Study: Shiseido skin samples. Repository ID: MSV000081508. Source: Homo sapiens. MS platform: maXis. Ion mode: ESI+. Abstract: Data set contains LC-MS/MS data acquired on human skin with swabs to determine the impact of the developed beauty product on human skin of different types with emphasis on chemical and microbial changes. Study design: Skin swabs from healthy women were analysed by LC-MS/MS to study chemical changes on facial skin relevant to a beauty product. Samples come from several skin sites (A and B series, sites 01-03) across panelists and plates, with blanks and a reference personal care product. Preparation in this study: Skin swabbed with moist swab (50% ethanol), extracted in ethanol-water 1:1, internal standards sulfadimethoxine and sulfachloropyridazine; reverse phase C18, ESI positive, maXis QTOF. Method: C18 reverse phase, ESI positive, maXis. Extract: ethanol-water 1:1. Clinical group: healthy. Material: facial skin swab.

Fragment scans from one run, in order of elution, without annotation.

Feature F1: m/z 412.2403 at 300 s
{226.2166 [999] | 332.2791 [765] | 333.2843 [146] | 227.2200 [137] | 150.1165 [51] | 334.2816 [33]}

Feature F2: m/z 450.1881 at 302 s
{450.1837 [999] | 388.2455 [468] | 300.1856 [417] | 288.1888 [211] | 344.2099 [173] | 282.1755 [158] | 270.1699 [147] | 191.1284 [137] | 318.2018 [128] | 103.0746 [105] | 253.1620 [104] | 233.0712 [98] | 423.0400 [93] | 197.0936 [89]}

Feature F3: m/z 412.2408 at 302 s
{226.2181 [999] | 332.2763 [378] | 227.2214 [230] | 405.8681 [186] | 333.2731 [182] | 203.0636 [177] | 282.8558 [158] | 236.1084 [148] | 314.8467 [148] | 296.8774 [145] | 333.1684 [144] | 394.2570 [144] | 279.1600 [142] | 386.8841 [136]}

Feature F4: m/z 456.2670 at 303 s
{226.2170 [999] | 376.3060 [553] | 377.3123 [187] | 227.2195 [152] | 194.1415 [37]}

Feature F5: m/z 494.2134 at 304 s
{494.2095 [999] | 207.0545 [326] | 491.2993 [178] | 491.8044 [156] | 432.2689 [77] | 189.0422 [73] | 103.0764 [61] | 492.3012 [50] | 344.2054 [45] | 177.1147 [42] | 232.9321 [36] | 359.8740 [30] | 147.1035 [30] | 298.6961 [29]}

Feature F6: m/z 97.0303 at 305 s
{78.9955 [999]}

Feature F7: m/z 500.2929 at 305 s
{226.2173 [999] | 420.3330 [808] | 421.3367 [203] | 227.2210 [198] | 117.0916 [70] | 422.3365 [48] | 238.1702 [42] | 133.0858 [40] | 103.0778 [30]}

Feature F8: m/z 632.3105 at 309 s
{632.3052 [999] | 512.3599 [190] | 513.3555 [47] | 457.8555 [21] | 363.8033 [20] | 514.3631 [18] | 630.3861 [18] | 383.8124 [17] | 407.1182 [17] | 630.3553 [15] | 436.7854 [14] | 306.1620 [14] | 595.4551 [14] | 286.8910 [13]}

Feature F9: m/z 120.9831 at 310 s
{102.9712 [999] | 84.9606 [474] | 120.9806 [364] | 102.0129 [92] | 84.9898 [79] | 112.9692 [69] | 84.9995 [58]}

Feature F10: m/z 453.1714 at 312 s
{453.1692 [999] | 315.8148 [79] | 367.9088 [75] | 209.1376 [73] | 197.0566 [68] | 399.8109 [65] | 194.1085 [64] | 404.1837 [58] | 434.2291 [56] | 433.1655 [54] | 426.4611 [52] | 134.0852 [51] | 174.0766 [51] | 250.8784 [44]}

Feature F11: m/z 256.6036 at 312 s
{245.0901 [999] | 236.0876 [972] | 254.1020 [544] | 169.0516 [365] | 254.9600 [322] | 236.2246 [316] | 107.0855 [311] | 130.0387 [287] | 237.9517 [271] | 159.1171 [258] | 218.9408 [253] | 236.9477 [233] | 228.1027 [222] | 155.0048 [215]}

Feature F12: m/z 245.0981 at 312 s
{245.1009 [999] | 214.1459 [763] | 223.1539 [648] | 232.1646 [198] | 205.1469 [162] | 243.0762 [158] | 205.9337 [150] | 236.0868 [121] | 160.0263 [112] | 204.9132 [99] | 169.0492 [98] | 243.2846 [95] | 169.0807 [92] | 155.1381 [89]}

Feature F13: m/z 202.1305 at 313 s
{181.0596 [999] | 173.1125 [974] | 142.0200 [908] | 184.9405 [875] | 160.0371 [866] | 183.9287 [858] | 202.1296 [849] | 162.0399 [750] | 190.9689 [641] | 144.0342 [633] | 183.1668 [616] | 190.8274 [258] | 164.1125 [166]}

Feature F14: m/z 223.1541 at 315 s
{214.1487 [999] | 205.1385 [975] | 202.1286 [478] | 213.9498 [464] | 191.9383 [417] | 167.0325 [393] | 192.1519 [369] | 180.9577 [327] | 141.9572 [322] | 187.1447 [308] | 107.0833 [303] | 160.0395 [303] | 221.2396 [95]}

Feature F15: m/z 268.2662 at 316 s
{268.2651 [999] | 248.9389 [246] | 196.8901 [134] | 230.9289 [123] | 255.1301 [92] | 185.9077 [91] | 227.1675 [89] | 212.9123 [79] | 209.0670 [71] | 253.0944 [69] | 251.1138 [68] | 252.0907 [65] | 250.9440 [53] | 231.1744 [52]}

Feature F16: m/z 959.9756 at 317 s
{959.9653 [999] | 751.3219 [252] | 786.2477 [216] | 295.1396 [210] | 752.1561 [206] | 834.6418 [206] | 589.7701 [190] | 905.7720 [186] | 308.1275 [180] | 703.3633 [176] | 922.5562 [168] | 912.0956 [162] | 674.9923 [148] | 912.1544 [148]}

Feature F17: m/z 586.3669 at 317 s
{586.3606 [999] | 583.8651 [118] | 583.3561 [91] | 584.3709 [72] | 147.1029 [46] | 161.1175 [44] | 117.0909 [33] | 103.0761 [32] | 165.1159 [26] | 566.7935 [24] | 550.7971 [23] | 133.0860 [23] | 115.0720 [22] | 472.3430 [21]}

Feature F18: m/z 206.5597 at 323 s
{105.0339 [999] | 179.0005 [317] | 195.0499 [254] | 177.0401 [198] | 160.9915 [166] | 165.0035 [166] | 134.9415 [156] | 188.9745 [151] | 121.0847 [149] | 184.9566 [127] | 196.0587 [125] | 187.0432 [88] | 197.0138 [83] | 204.0503 [56]}

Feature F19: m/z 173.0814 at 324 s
{173.0796 [999] | 133.9814 [291] | 115.9692 [243] | 142.9850 [238] | 138.9586 [193] | 156.9662 [153] | 126.9585 [144] | 151.0784 [23]}

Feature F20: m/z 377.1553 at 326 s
{359.1429 [999] | 341.1304 [899] | 323.1168 [281] | 190.9511 [229] | 342.1363 [146] | 208.9628 [112] | 172.9427 [110] | 368.7442 [109] | 305.1175 [80] | 366.3689 [80] | 375.1087 [78] | 359.2979 [76] | 328.8739 [72] | 361.1312 [72]}

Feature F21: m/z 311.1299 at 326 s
{311.1270 [999] | 142.9411 [202] | 268.2659 [135] | 301.9106 [114] | 160.9492 [108] | 302.3732 [97] | 293.8929 [96] | 220.8843 [75] | 292.9273 [73] | 299.1687 [67] | 204.9158 [67] | 245.8728 [67] | 85.1029 [64] | 255.8756 [64]}

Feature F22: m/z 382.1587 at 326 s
{359.1389 [999] | 190.9553 [779] | 377.1503 [766] | 341.1286 [641] | 208.9606 [429] | 140.9185 [291] | 360.1442 [287] | 363.1580 [269] | 305.1030 [255] | 243.1631 [247] | 347.3391 [238] | 301.1037 [235] | 355.1215 [235] | 365.1009 [235]}

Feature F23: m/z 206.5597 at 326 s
{188.9739 [999] | 170.9634 [777] | 139.9980 [625] | 151.0802 [585] | 148.0836 [464] | 168.0722 [454] | 168.0888 [282]}

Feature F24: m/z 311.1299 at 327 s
{299.9083 [999] | 112.0763 [951] | 241.9409 [708] | 177.0525 [480] | 293.2050 [480] | 287.0946 [466] | 251.9051 [457] | 215.0868 [447] | 153.9700 [433] | 283.8910 [433] | 211.0711 [423] | 266.8446 [418] | 276.9173 [400] | 308.9106 [395]}

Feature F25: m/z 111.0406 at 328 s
{90.5281 [999] | 98.5127 [838] | 99.5314 [796] | 88.0284 [724] | 97.0401 [430] | 108.5355 [358] | 92.5239 [331]}

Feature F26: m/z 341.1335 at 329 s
{190.9515 [999] | 341.1328 [676] | 136.9231 [369] | 258.9088 [309] | 281.1848 [293] | 321.1519 [278] | 205.9192 [274] | 330.9170 [262] | 334.0359 [257] | 172.9405 [240] | 276.8606 [240] | 277.8510 [240] | 179.0745 [231] | 313.8828 [226]}

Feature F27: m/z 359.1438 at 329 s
{341.1340 [999] | 263.9178 [850] | 253.9095 [741] | 281.9272 [694] | 172.9462 [632] | 280.9302 [573] | 269.9225 [495] | 136.9200 [480] | 271.9053 [433] | 190.9524 [414] | 329.9492 [379] | 244.9092 [359] | 272.9013 [351] | 298.1864 [351]}

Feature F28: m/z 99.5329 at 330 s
{97.0301 [999] | 88.0236 [595] | 97.0072 [213] | 97.9934 [207]}

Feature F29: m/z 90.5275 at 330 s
{88.0243 [999] | 79.0191 [581] | 88.5271 [272]}

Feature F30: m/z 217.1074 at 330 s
{217.1065 [999] | 174.9725 [188] | 200.1120 [134] | 200.9637 [104] | 177.0085 [88] | 199.9945 [86] | 137.0661 [70] | 157.0955 [64] | 193.9560 [60] | 209.0652 [33] | 200.9446 [22] | 151.1419 [18] | 197.9482 [16]}

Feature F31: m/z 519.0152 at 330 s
{507.4980 [999] | 519.0176 [284] | 268.9413 [269] | 117.1037 [250] | 500.7856 [241] | 433.9383 [239] | 131.1059 [228] | 321.9326 [222] | 342.3881 [209] | 498.5017 [209] | 430.3560 [194] | 462.4514 [194] | 462.8256 [186] | 498.5186 [186]}

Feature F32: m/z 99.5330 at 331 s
{88.0252 [999] | 97.0500 [442] | 97.0320 [436] | 79.0191 [280] | 97.9958 [277] | 89.9784 [199]}

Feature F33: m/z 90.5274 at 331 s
{88.0236 [999] | 83.0011 [135] | 79.0241 [120]}

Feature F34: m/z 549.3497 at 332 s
{549.3422 [999] | 546.8660 [92] | 117.0900 [67] | 547.2429 [64] | 547.3618 [57] | 368.8766 [52] | 396.8163 [51] | 131.1061 [50] | 525.6472 [49] | 103.0808 [48] | 514.8896 [48] | 216.8887 [46] | 115.0739 [45] | 365.8627 [45]}

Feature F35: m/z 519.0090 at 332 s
{507.4955 [999] | 498.5043 [832] | 103.0763 [594] | 147.0988 [498] | 199.0970 [469] | 513.2524 [437] | 499.0008 [416] | 494.8904 [405] | 490.3178 [391] | 511.2187 [370] | 431.1528 [356] | 243.8615 [352] | 451.4900 [352] | 123.0435 [338]}

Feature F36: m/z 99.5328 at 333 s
{97.0310 [999] | 88.0263 [447] | 79.0406 [252]}

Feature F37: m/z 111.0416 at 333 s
{79.0200 [999] | 92.9845 [693] | 102.0246 [664] | 100.0322 [659] | 97.0276 [465] | 97.9907 [449] | 99.9165 [97]}

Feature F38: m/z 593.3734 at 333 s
{593.3708 [999] | 591.2778 [144] | 147.1042 [111] | 571.4885 [101] | 431.2640 [98] | 242.1192 [93] | 557.2712 [89] | 114.0892 [87] | 590.8546 [86] | 382.2054 [80] | 331.0082 [79] | 418.8544 [79] | 277.0271 [75] | 279.1457 [74]}

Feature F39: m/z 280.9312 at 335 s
{193.9440 [999] | 278.9269 [710] | 172.9659 [620] | 213.8966 [606] | 253.0970 [578] | 161.0605 [549] | 260.9136 [535] | 269.9180 [521] | 233.9036 [488] | 239.9338 [459] | 268.9546 [445] | 240.0976 [440] | 234.9195 [426] | 174.9786 [421]}

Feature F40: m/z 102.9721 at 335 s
{84.9606 [999] | 102.9709 [570] | 88.5242 [309] | 99.5291 [282] | 79.5177 [238]}

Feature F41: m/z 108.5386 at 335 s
{77.0147 [999] | 88.0275 [827] | 89.9745 [696] | 100.1073 [351] | 99.8705 [96] | 96.0062 [90]}

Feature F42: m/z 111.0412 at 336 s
{97.0284 [999] | 79.0188 [932] | 96.0113 [596] | 78.9200 [547] | 84.9438 [418] | 99.0178 [399] | 99.9114 [115]}

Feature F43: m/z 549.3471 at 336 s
{549.3457 [999] | 546.8362 [519] | 547.3453 [498] | 480.8766 [422] | 367.6917 [394] | 145.1197 [390] | 325.2025 [365] | 546.6349 [358] | 216.7958 [333] | 100.0734 [315] | 86.0982 [311] | 213.1281 [311] | 546.3280 [304] | 189.1212 [297]}

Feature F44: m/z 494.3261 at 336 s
{103.0764 [999] | 117.0946 [939] | 413.7965 [753] | 461.9813 [666] | 304.8728 [633] | 465.2227 [633] | 235.1576 [611] | 135.0893 [584] | 362.3618 [584] | 432.8590 [579] | 269.9751 [573] | 299.1922 [573] | 477.7909 [573] | 449.2615 [568]}

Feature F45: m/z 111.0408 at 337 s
{88.0243 [999] | 97.0298 [329] | 91.0298 [180] | 109.0390 [168] | 82.0237 [145] | 100.0332 [142] | 79.0161 [139]}

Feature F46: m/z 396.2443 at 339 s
{186.0440 [999] | 254.2489 [790] | 396.2400 [747] | 316.2837 [462] | 255.2506 [335] | 308.9041 [220] | 188.0441 [209] | 197.9117 [158] | 295.8176 [154] | 220.1305 [147] | 317.2794 [141] | 300.8318 [124] | 301.9087 [124] | 386.1797 [124]}

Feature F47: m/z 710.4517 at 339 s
{710.4442 [999] | 576.7675 [182] | 708.4606 [164] | 707.9831 [148] | 103.0773 [147] | 179.1154 [122] | 555.3116 [107] | 150.1032 [106] | 417.2563 [99] | 440.2005 [99] | 220.1529 [97] | 415.1699 [97] | 434.8274 [97] | 296.3058 [94]}

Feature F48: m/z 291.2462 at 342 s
{231.2180 [999] | 87.0549 [550] | 248.2319 [505] | 212.9330 [377] | 278.9243 [342] | 149.1351 [339] | 203.0303 [336] | 109.1039 [325] | 150.1345 [315] | 185.1003 [315] | 253.1348 [311] | 175.1489 [301] | 289.1202 [301] | 248.2550 [297]}

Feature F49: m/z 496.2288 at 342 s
{478.2148 [999] | 496.2278 [343] | 479.2189 [328] | 310.2101 [247] | 316.2199 [223] | 298.2046 [166] | 480.2073 [154] | 354.2295 [125] | 398.2566 [124] | 494.1906 [107] | 328.2087 [103] | 348.8672 [103] | 228.9780 [95] | 454.4604 [94]}

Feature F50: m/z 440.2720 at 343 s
{254.2478 [999] | 360.3121 [659] | 361.3239 [127] | 233.0742 [119] | 431.4695 [80] | 422.0604 [75] | 390.3421 [75] | 421.2367 [75] | 101.0570 [74] | 233.0513 [69] | 396.8441 [67] | 264.8453 [66] | 390.8589 [62] | 436.1745 [61]}

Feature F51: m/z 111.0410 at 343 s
{97.0293 [999] | 74.9792 [284] | 88.0241 [86]}

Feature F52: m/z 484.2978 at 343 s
{404.3364 [999] | 254.2480 [919] | 405.3419 [266] | 255.2499 [196] | 406.3350 [72] | 194.1358 [64] | 310.9201 [61] | 273.0379 [39] | 353.8267 [37] | 284.8709 [37] | 389.8563 [37] | 414.2075 [33] | 275.1477 [33] | 428.8547 [32]}

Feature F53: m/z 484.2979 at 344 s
{254.2474 [999] | 404.3374 [549] | 255.2513 [172] | 405.3428 [163] | 392.8269 [72] | 283.8919 [57] | 256.2544 [49] | 132.0665 [49] | 388.8657 [47] | 310.9042 [46] | 194.1459 [45] | 431.2325 [45] | 420.8419 [43] | 406.8222 [41]}

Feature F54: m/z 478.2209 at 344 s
{478.2141 [999] | 145.1309 [463] | 445.9139 [398] | 453.7750 [386] | 316.2133 [343] | 328.2290 [331] | 312.9118 [325] | 321.9471 [319] | 255.0525 [306] | 410.8380 [303] | 219.1075 [300] | 276.8929 [294] | 310.9140 [294] | 371.3911 [294]}

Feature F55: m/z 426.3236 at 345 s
{423.1720 [999] | 405.1589 [634] | 426.3176 [571] | 406.1700 [415] | 418.0048 [331] | 293.9138 [321] | 381.9515 [318] | 281.8898 [313] | 339.8839 [313] | 409.1538 [313] | 196.1960 [303] | 328.8485 [287] | 419.7149 [287] | 314.1512 [271]}

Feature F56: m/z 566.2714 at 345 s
{566.2653 [999] | 233.0694 [268] | 251.0820 [193] | 207.0559 [64] | 252.0856 [41] | 313.0290 [35] | 189.0423 [35] | 89.0591 [32] | 133.0847 [31] | 117.1001 [28] | 486.3239 [28] | 417.3788 [22] | 536.8126 [21] | 101.0999 [21]}

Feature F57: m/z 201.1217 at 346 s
{142.0190 [999] | 196.0488 [803] | 181.1010 [441] | 160.0261 [351] | 188.7768 [340] | 192.1168 [304] | 164.9412 [297] | 113.9875 [293] | 181.9826 [264] | 180.0340 [261] | 100.0064 [250] | 180.8130 [94] | 198.8850 [62] | 109.0993 [47]}

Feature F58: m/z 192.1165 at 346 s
{142.0237 [999] | 174.9725 [905] | 178.0387 [848] | 156.9650 [812] | 181.1139 [713] | 132.0813 [650] | 164.1117 [541] | 183.1723 [531] | 152.0792 [484] | 181.0328 [411] | 152.9570 [375] | 174.1152 [203]}

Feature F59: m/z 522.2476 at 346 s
{522.2407 [999] | 507.5031 [677] | 103.0746 [279] | 442.2819 [192] | 324.1835 [160] | 207.0525 [153] | 501.3182 [149] | 510.5019 [140] | 516.4937 [136] | 380.3500 [135] | 460.3087 [131] | 436.9902 [129] | 515.9609 [127] | 492.8708 [126]}

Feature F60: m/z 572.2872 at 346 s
{572.2833 [999] | 286.2368 [330] | 254.2469 [317] | 492.3840 [279] | 493.3963 [162] | 569.2629 [125] | 104.0705 [105] | 314.2781 [63] | 512.1397 [59] | 362.8304 [56] | 432.8051 [53] | 239.0799 [51] | 312.9140 [51] | 538.2610 [49]}

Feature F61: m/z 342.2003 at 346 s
{342.1969 [999] | 288.1826 [433] | 270.1747 [266] | 324.1808 [223] | 197.2105 [89] | 324.2828 [77] | 327.0553 [70] | 285.2732 [61] | 240.2374 [60] | 325.1971 [54] | 306.2009 [53] | 332.0257 [53] | 290.9149 [52] | 306.1758 [45]}

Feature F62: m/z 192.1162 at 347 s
{178.0373 [999] | 188.9708 [586] | 163.9635 [522] | 174.9588 [437] | 178.9953 [396] | 160.9105 [364] | 174.9776 [311] | 183.1781 [307] | 93.0695 [295] | 175.0954 [275] | 113.9841 [235] | 166.9478 [125] | 149.0881 [69]}

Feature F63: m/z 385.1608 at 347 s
{367.1460 [999] | 287.1894 [639] | 261.1701 [282] | 296.2943 [278] | 241.1489 [200] | 243.1644 [186] | 305.2006 [171] | 269.1824 [129] | 368.1465 [119] | 279.1815 [89] | 288.1873 [89] | 225.1538 [86] | 259.1541 [81] | 369.1461 [76]}

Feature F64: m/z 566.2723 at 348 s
{566.2705 [999] | 502.1027 [294] | 470.3360 [266] | 475.9809 [264] | 251.0759 [251] | 353.8915 [234] | 322.9002 [230] | 359.2666 [216] | 459.9847 [216] | 529.7853 [203] | 519.8088 [198] | 176.1728 [196] | 96.0947 [188] | 457.7762 [188]}

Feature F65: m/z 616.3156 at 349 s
{616.3107 [999] | 254.2463 [479] | 387.2025 [230] | 538.8162 [224] | 537.0917 [212] | 614.2596 [208] | 221.0577 [198] | 435.3217 [194] | 506.5273 [190] | 536.4046 [176] | 288.2247 [172] | 503.0576 [172] | 245.0223 [170] | 406.8462 [166]}

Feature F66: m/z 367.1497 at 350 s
{367.1478 [999] | 287.1891 [539] | 305.2002 [349] | 259.1619 [222] | 243.1646 [213] | 349.1317 [204] | 261.1771 [188] | 241.1469 [103] | 288.1934 [95] | 328.4023 [85] | 269.1874 [80] | 321.1204 [79] | 237.9236 [70] | 346.7094 [68]}

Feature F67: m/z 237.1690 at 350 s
{219.1642 [999] | 155.9552 [414] | 203.0656 [323] | 167.9244 [197] | 220.1526 [136] | 237.1667 [65]}

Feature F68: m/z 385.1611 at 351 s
{385.1566 [999] | 367.1451 [943] | 288.1961 [351] | 261.1752 [210] | 314.8420 [191] | 368.1491 [181] | 287.1884 [179] | 306.2004 [169] | 243.1661 [128] | 259.1577 [125] | 376.3672 [105] | 279.0974 [99] | 135.0871 [95] | 293.0829 [86]}

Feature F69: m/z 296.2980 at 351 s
{296.2994 [999] | 171.1142 [402] | 167.0333 [398] | 91.0544 [334] | 266.9496 [327] | 274.8970 [316] | 206.0317 [291] | 183.0958 [260] | 252.9158 [213] | 284.1477 [195] | 120.0837 [85]}

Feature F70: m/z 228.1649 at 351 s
{133.0613 [999] | 136.0088 [945] | 178.0672 [904] | 209.1217 [864] | 191.9426 [810]}

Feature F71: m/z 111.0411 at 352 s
{88.0268 [999] | 100.0215 [824] | 79.0176 [551] | 97.0328 [497]}

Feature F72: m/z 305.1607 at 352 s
{305.1583 [999] | 212.2418 [106] | 112.0747 [61] | 233.0868 [60] | 174.0551 [53] | 303.1024 [46] | 303.1440 [46] | 112.1229 [45] | 229.2217 [43] | 189.0442 [38] | 91.0553 [36] | 284.9919 [34] | 232.8611 [32] | 285.2665 [30]}

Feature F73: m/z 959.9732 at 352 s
{957.6285 [999] | 675.8240 [615] | 776.6442 [535] | 603.3176 [521] | 743.1984 [511] | 897.8647 [464] | 284.1835 [421] | 863.3712 [417] | 437.1807 [412] | 637.7178 [360] | 227.1971 [350] | 655.2566 [350] | 325.2601 [346] | 862.2079 [341]}

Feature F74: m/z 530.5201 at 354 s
{507.4981 [999] | 528.2620 [966] | 388.3504 [939] | 475.3071 [840] | 498.4909 [800] | 507.6129 [695] | 200.9428 [681] | 452.1443 [661] | 308.1160 [648] | 424.4733 [648] | 395.4780 [635] | 516.5016 [635] | 344.8546 [628] | 517.3322 [615]}

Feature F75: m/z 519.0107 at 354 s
{507.4980 [999] | 498.4919 [437] | 434.3379 [308] | 517.3384 [291] | 360.8438 [287] | 480.4866 [265] | 275.1628 [263] | 283.8934 [261] | 510.5049 [252] | 459.2442 [241] | 512.0146 [241] | 511.5153 [239] | 480.7984 [232] | 395.8341 [230]}

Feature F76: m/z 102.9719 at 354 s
{84.9601 [999] | 99.5311 [517] | 102.9736 [290] | 95.0029 [120] | 88.6085 [55]}

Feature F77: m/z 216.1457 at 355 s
{216.1449 [999] | 164.9270 [892] | 205.1127 [786] | 198.1833 [737] | 210.9574 [630] | 157.0284 [614] | 207.1336 [606] | 200.7787 [131]}

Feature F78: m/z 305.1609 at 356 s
{305.1590 [999] | 125.0992 [184] | 302.6682 [152] | 250.0455 [148] | 211.0726 [140] | 213.2453 [122] | 203.0932 [99] | 286.9204 [93] | 192.0636 [83] | 189.1077 [82] | 91.0568 [79] | 303.1791 [64] | 289.2014 [27]}

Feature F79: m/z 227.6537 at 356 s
{187.1309 [999] | 162.0471 [867] | 145.0359 [435] | 209.9516 [361] | 179.0184 [330] | 216.1485 [311] | 95.0895 [307] | 212.2054 [280] | 156.1383 [276] | 210.9501 [276] | 217.1004 [276] | 144.0338 [264] | 180.0558 [241] | 205.1325 [101]}

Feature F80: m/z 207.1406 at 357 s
{199.2429 [999] | 158.9447 [775] | 188.9714 [775] | 189.0311 [701] | 135.1162 [679] | 205.1405 [604] | 171.0269 [574] | 146.0653 [522] | 166.9315 [500] | 162.0401 [268] | 186.1342 [209] | 196.0162 [134]}

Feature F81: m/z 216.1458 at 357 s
{214.0737 [999] | 173.9305 [890] | 212.9921 [890] | 181.0618 [801] | 180.0492 [643] | 192.9788 [455] | 194.9435 [198]}

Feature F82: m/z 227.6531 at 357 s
{109.0982 [999] | 217.1420 [884] | 205.1392 [877] | 112.0485 [686] | 142.0208 [679] | 207.1352 [640] | 105.0333 [549] | 144.0327 [480] | 171.0282 [381] | 196.0208 [328] | 196.1493 [183] | 210.7693 [153] | 207.2514 [145]}

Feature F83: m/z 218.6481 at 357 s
{217.1053 [999] | 182.9379 [163] | 215.1400 [159] | 143.9465 [137] | 176.9446 [137] | 196.0753 [137] | 209.9480 [130] | 180.0567 [114] | 148.0221 [110] | 183.0949 [90] | 134.0121 [72] | 142.0129 [32]}

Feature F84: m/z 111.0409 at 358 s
{88.0127 [999] | 97.0263 [549] | 92.9513 [475] | 91.0290 [175]}

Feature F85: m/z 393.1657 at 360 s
{243.1602 [999] | 331.2199 [740] | 261.1752 [555] | 279.1856 [497] | 259.1631 [394] | 306.0254 [356] | 225.1530 [344] | 313.2052 [335] | 369.9033 [335] | 386.8756 [314] | 305.2114 [309] | 308.8969 [291] | 287.1910 [276] | 241.1508 [273]}

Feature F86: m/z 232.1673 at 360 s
{232.1639 [999] | 192.9829 [288] | 131.0089 [212] | 160.0280 [203] | 204.9452 [198] | 180.2181 [52]}

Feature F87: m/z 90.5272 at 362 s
{88.0234 [999] | 90.5236 [256] | 79.2593 [69] | 79.5400 [65]}

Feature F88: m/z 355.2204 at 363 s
{107.0710 [999] | 290.8929 [145] | 124.9905 [129] | 275.2606 [121] | 322.2242 [98] | 274.9042 [97] | 329.2019 [86] | 277.0080 [83] | 95.0191 [75] | 337.2032 [75] | 294.9146 [72] | 242.8990 [71] | 187.0275 [70] | 99.1195 [68]}

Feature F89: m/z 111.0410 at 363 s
{82.0221 [999] | 88.0219 [838] | 76.9816 [596]}

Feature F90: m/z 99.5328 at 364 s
{97.0285 [999] | 88.0233 [970] | 79.0183 [189] | 91.9852 [167]}

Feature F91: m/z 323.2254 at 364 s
{321.2393 [999] | 286.8799 [602] | 211.0629 [542] | 189.0516 [478] | 169.1104 [451] | 303.1206 [435] | 307.2182 [424] | 205.1903 [408] | 301.9006 [408] | 185.0487 [403] | 217.1143 [392] | 194.9067 [371] | 269.0110 [349] | 277.1656 [344]}
